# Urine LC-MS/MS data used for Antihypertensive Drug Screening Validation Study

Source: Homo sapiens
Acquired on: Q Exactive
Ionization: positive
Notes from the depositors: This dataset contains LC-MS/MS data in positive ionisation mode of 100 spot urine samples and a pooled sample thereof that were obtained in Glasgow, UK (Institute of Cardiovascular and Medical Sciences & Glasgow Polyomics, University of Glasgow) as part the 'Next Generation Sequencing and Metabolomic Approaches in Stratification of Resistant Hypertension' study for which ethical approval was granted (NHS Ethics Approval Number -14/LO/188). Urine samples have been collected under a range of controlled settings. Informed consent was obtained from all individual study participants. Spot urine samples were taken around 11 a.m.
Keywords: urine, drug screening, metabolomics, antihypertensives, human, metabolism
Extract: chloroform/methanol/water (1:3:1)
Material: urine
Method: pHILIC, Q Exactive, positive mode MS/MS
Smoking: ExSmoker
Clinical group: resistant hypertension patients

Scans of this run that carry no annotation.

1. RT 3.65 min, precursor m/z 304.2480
53.002:6
55.054:10
69.070:73
71.049:2
83.085:2
111.116:100
199.168:13

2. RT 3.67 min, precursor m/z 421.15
152.062:29
153.070:11
165.071:20
169.052:10
169.064:12
178.065:8
178.079:7
179.073:8
180.081:37
190.066:30
192.068:12
192.082:14
205.076:51
206.083:23
207.091:100
214.067:9
216.080:7
235.097:23
258.102:10
339.161:19
360.127:7
375.140:13

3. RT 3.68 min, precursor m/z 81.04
53.998:32
54.034:100

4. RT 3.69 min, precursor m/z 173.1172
53.003:5
53.039:3
57.070:3
59.049:2
60.045:2
63.976:2
65.039:6
67.054:41
71.049:6
85.065:94
95.050:9
113.060:100
130.159:5

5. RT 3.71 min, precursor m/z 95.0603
53.998:100
54.034:63
65.039:2
67.054:3
95.060:15

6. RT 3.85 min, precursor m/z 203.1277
57.070:6
59.049:15
69.070:3
73.028:3
83.049:5
87.044:18
101.060:61
111.044:100
113.940:3
119.923:3
125.060:4
185.117:12

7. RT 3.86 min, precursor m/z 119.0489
65.039:31
91.054:100
92.102:3
109.066:4
119.049:49

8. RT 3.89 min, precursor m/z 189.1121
53.003:2
55.055:2
59.049:19
64.927:2
66.034:12
71.049:2
83.049:4
83.914:1
87.044:12
91.054:3
101.060:56
105.070:2
107.060:27
111.044:100
129.054:3
148.086:12
171.101:14
171.116:2
189.112:23

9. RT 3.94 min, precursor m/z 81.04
53.998:37
54.034:100

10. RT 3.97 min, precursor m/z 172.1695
53.003:2
57.070:8
60.045:17
74.096:2
94.015:1
116.107:20
130.159:15
147.964:1
172.169:100

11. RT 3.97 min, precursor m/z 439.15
140.049:5
152.062:24
153.070:12
163.054:8
165.071:13
169.052:5
169.064:7
178.065:6
178.077:9
179.073:6
180.081:36
190.066:29
191.072:6
192.068:10
192.080:14
196.075:5
205.077:36
206.083:18
207.092:100
235.097:29
339.161:6
375.140:11

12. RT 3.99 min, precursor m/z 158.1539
53.002:2
57.070:18
102.091:35
137.021:2
158.153:100

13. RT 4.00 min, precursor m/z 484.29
51.023:2
53.039:18
81.034:3
85.029:2
89.039:3
91.054:3
95.049:4
113.016:37
125.015:80
140.026:12
141.010:43
152.027:51
158.976:4
169.006:52
170.036:14
198.032:82
255.212:11
273.220:7
308.049:100
338.044:4
356.052:9
374.061:4

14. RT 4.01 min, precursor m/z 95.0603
53.998:100
54.034:66
65.039:2
67.054:3
95.060:11

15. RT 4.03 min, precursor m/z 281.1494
67.054:6
79.054:4
80.049:7
82.065:6
84.081:26
91.054:6
94.065:7
118.065:4
119.050:3
119.073:5
132.081:5
133.089:4
134.096:100
148.112:49
175.123:8
176.107:22
197.129:6
211.144:5
221.129:4
239.138:30
253.155:26
281.150:4

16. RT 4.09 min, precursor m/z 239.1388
55.055:2
64.927:3
67.054:3
80.050:8
82.065:3
83.060:3
84.081:19
85.065:3
91.054:6
105.070:3
106.065:6
110.061:2
111.055:9
134.096:100
137.072:3
153.103:2
165.139:3
191.878:7
193.135:19
197.129:22
221.129:6
239.138:40

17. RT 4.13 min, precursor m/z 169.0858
53.002:3
53.039:2
57.070:2
67.054:3
69.034:33
71.966:1
79.054:10
81.070:31
85.065:12
85.967:2
93.069:3
99.081:13
105.070:2
109.065:61
109.101:2
111.044:100
123.081:47
123.117:9
127.075:68
151.075:22
169.085:70

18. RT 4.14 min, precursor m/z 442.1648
140.051:5
152.062:19
153.067:15
154.074:4
165.069:12
166.073:15
170.068:4
180.079:26
181.085:26
190.064:15
191.069:22
192.080:7
193.084:19
205.076:26
206.080:35
207.092:79
208.096:100
235.097:11
236.102:25
340.165:11
378.135:22
396.148:6

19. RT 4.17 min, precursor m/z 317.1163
53.039:13
56.050:13
57.034:3
65.039:4
67.054:4
76.021:5
79.054:23
81.070:51
91.054:27
95.086:5
109.029:14
109.065:15
122.027:14
130.050:3
136.042:3
137.059:100
141.091:4
146.027:3
164.038:24
182.048:22
254.083:2
300.089:4

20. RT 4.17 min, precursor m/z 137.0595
52.029:4
53.039:13
61.011:5
79.055:45
81.070:100
91.054:6
109.029:23
109.065:29
137.059:43

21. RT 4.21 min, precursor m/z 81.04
51.005:2
53.998:34
54.034:100
67.029:2

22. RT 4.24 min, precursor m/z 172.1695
53.002:3
55.018:7
55.054:1
57.070:11
60.045:22
62.929:1
67.054:3
69.070:1
74.096:3
81.070:1
86.913:1
94.065:1
97.065:8
107.950:1
109.101:1
112.076:1
116.107:22
130.159:15
172.169:100

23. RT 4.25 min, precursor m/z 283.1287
53.039:3
56.050:6
57.034:3
57.070:3
79.054:8
81.034:5
81.070:3
83.060:7
84.045:43
84.081:6
91.054:5
94.042:3
95.050:3
109.065:100
110.072:2
111.055:3
129.065:7
130.050:36
137.059:36
147.077:7
154.087:10
178.122:2

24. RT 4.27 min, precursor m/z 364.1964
53.039:7
55.054:7
57.034:4
65.039:5
67.054:13
69.070:12
73.028:5
79.054:12
81.070:17
85.029:16
91.054:27
93.070:59
95.013:12
95.086:31
105.070:7
107.086:77
109.101:17
131.033:4
135.117:79
141.018:20
153.128:100
171.139:11

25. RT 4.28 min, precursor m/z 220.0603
62.929:12
65.039:6
89.038:24
91.054:49
103.055:7
111.044:6
116.050:13
117.057:17
118.065:52
119.049:6
131.049:7
145.064:5
146.060:49
160.039:9
174.055:46
174.092:10
187.883:20
192.065:72
196.882:9
202.088:5
210.900:6
220.060:100

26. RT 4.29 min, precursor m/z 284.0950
56.050:20
65.039:4
74.023:14
75.026:6
84.044:2
91.054:100
102.055:3
108.044:2
144.081:11
149.026:4
166.053:18
174.092:24
196.047:2
220.096:69

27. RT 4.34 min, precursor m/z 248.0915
56.050:11
65.039:6
84.044:100
85.048:2
91.054:72
92.057:4
102.055:13
130.050:91
136.076:3
137.079:3
230.081:1
248.095:3

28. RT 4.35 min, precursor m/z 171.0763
53.003:1
55.055:1
56.050:11
57.058:1
72.045:2
84.045:100
84.081:1
108.081:2
111.044:1
125.108:11
130.050:56

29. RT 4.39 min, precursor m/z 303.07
57.034:4
57.070:3
58.971:2
60.081:4
67.054:3
69.070:3
71.086:3
85.029:100
86.032:38
101.042:3
144.065:3
172.043:3
243.112:3
244.162:17
303.074:9

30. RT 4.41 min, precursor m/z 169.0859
55.054:3
67.054:6
69.034:36
79.054:11
81.070:34
83.049:5
85.065:10
95.049:3
95.086:5
99.080:16
107.086:4
109.065:56
109.101:3
110.079:5
111.044:100
123.081:59
127.075:61
141.091:10
151.075:20
151.085:3
151.112:4
169.085:85

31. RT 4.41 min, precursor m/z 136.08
91.054:100
94.065:3
119.021:4

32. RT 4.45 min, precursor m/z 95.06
53.998:100
54.034:61
67.054:3
68.049:2
95.060:20

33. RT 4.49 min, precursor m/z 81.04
53.039:2
53.998:36
54.034:100

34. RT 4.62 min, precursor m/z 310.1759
56.050:4
65.039:3
83.060:6
84.044:75
85.029:5
91.054:45
101.071:3
129.065:15
130.050:100
136.075:12
147.077:12
219.112:2
247.108:5
248.090:6
265.120:14

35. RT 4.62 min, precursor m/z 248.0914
51.031:1
53.002:2
55.018:1
55.055:2
56.050:9
61.011:1
65.039:5
67.054:2
79.055:2
84.044:100
85.028:1
91.054:67
92.057:2
102.055:14
125.091:2
130.050:84
131.069:8
137.079:3
248.091:2

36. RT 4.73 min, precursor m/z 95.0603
53.998:100
54.034:70
67.029:2
67.054:3
68.050:3
95.060:25

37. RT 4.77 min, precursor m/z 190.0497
65.039:1
81.034:2
89.038:18
98.059:2
110.060:14
116.050:23
130.064:5
134.059:4
149.023:1
162.055:100
190.049:43

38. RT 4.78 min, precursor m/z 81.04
53.998:40
54.034:100
63.897:2
72.970:2

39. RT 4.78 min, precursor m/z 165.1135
50.964:2
59.049:3
66.034:40
68.927:2
83.060:12
95.060:3
100.076:3
101.025:3
101.079:10
107.060:100
119.036:4
124.087:64
129.834:2
140.057:3
147.055:5
148.087:71
165.113:34

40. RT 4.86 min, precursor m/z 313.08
56.050:3
84.044:4
94.065:5
96.044:29
98.984:4
108.044:3
112.022:5
121.010:18
130.050:3
133.052:12
140.016:100
149.005:20
166.032:62
182.027:18
184.042:3
208.042:78
225.070:10
253.064:3
254.048:3
271.073:22
284.926:3
295.074:3

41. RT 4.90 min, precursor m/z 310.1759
56.050:4
65.039:3
83.060:6
84.045:72
85.028:2
91.054:47
101.070:3
102.055:1
129.065:10
130.050:100
136.076:13
147.077:10
219.112:2
247.108:4
248.091:8
265.116:14

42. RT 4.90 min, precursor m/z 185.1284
69.034:6
70.065:14
96.068:3
98.060:52
100.076:4
125.071:1
125.108:17
126.092:100
143.118:8
149.042:3
167.053:5
185.129:24

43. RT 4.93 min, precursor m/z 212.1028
56.050:5
58.065:4
68.050:6
81.045:3
83.060:25
95.060:5
96.068:11
97.076:5
105.034:9
109.076:24
121.965:5
124.087:100
130.050:15
144.982:4
152.071:10
166.097:24
170.093:20
180.065:5
185.129:3
194.093:7
199.169:4
212.104:64

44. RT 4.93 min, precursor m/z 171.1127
55.054:7
56.050:5
57.058:14
58.065:2
68.049:2
70.065:2
72.045:16
83.085:2
84.045:48
84.081:9
89.071:7
96.016:1
108.081:8
111.056:10
112.076:2
114.091:2
125.108:100
126.092:7
130.050:26
142.087:2
154.087:4
171.114:91

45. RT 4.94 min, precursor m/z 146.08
62.929:100
72.045:1
76.040:3
80.940:2
86.060:2
91.054:2
100.076:1
103.956:5
118.065:4
121.967:50
122.970:37

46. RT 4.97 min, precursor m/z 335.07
56.982:3
121.010:3
152.032:23
168.070:4
180.082:4
204.009:7
206.025:33
207.092:27
247.053:20
248.035:9
293.056:9
335.069:100

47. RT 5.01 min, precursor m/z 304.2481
53.002:6
53.039:2
55.054:11
57.070:1
67.054:1
69.070:71
71.049:1
83.085:3
85.029:3
111.117:100
136.021:7
199.169:13

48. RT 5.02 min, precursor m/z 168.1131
57.034:2
58.066:2
68.050:15
80.050:2
82.065:2
89.060:13
94.065:8
95.060:71
96.044:3
97.076:3
104.050:3
106.065:7
109.076:100
112.087:11
122.060:20
123.011:2
126.103:14
132.045:2
150.055:17
150.102:13
151.096:10
168.113:37

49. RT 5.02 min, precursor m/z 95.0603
53.998:100
54.034:72
55.042:2
67.029:3
68.050:3
95.060:30

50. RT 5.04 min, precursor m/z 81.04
53.998:36
54.034:100
67.886:2
68.964:2

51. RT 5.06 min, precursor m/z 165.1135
51.927:2
55.055:3
55.907:2
59.049:3
66.034:34
67.052:2
73.945:2
82.045:2
83.049:9
83.060:8
89.099:2
101.025:3
101.059:3
101.079:3
107.060:100
119.036:2
122.035:2
124.087:50
148.087:58
165.113:29

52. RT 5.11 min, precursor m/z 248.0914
55.898:2
56.050:7
60.922:3
78.899:4
84.044:97
91.054:79
102.055:19
106.021:3
113.089:3
130.050:100
131.069:5
248.091:8

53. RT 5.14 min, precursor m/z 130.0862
53.039:1
56.050:3
58.066:14
60.056:1
67.054:6
70.065:2
73.028:8
84.045:18
84.081:53
89.059:1
94.065:6
95.049:3
112.076:100
126.853:2
130.087:46

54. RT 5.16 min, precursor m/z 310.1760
56.050:4
65.039:3
83.060:7
84.045:73
85.028:4
91.054:44
101.070:3
102.055:1
129.066:13
130.050:100
136.075:11
147.077:11
247.107:5
248.091:7
265.117:11

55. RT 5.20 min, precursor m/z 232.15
57.034:2
60.081:4
85.029:100
90.999:2
100.090:2
119.841:2
135.011:2
161.977:3
173.082:14
232.153:41

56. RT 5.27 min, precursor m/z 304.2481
53.002:6
55.054:11
69.070:76
71.049:1
83.086:3
85.029:1
111.116:100
136.021:5
199.168:13
219.174:1

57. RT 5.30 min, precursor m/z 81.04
53.998:36
54.034:100
65.921:2

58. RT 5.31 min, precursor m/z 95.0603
53.998:100
54.034:68
67.029:3
68.049:4
95.060:26

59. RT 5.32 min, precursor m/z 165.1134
66.034:39
83.049:2
83.060:7
91.974:2
101.025:2
101.079:3
107.060:100
119.036:2
124.087:63
132.068:3
140.059:3
148.087:57
165.113:31

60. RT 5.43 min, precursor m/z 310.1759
56.050:4
65.039:1
83.060:6
84.045:79
91.054:46
101.071:5
129.065:14
130.050:100
136.076:13
147.077:14
219.112:2
247.107:5
248.091:7
265.117:14
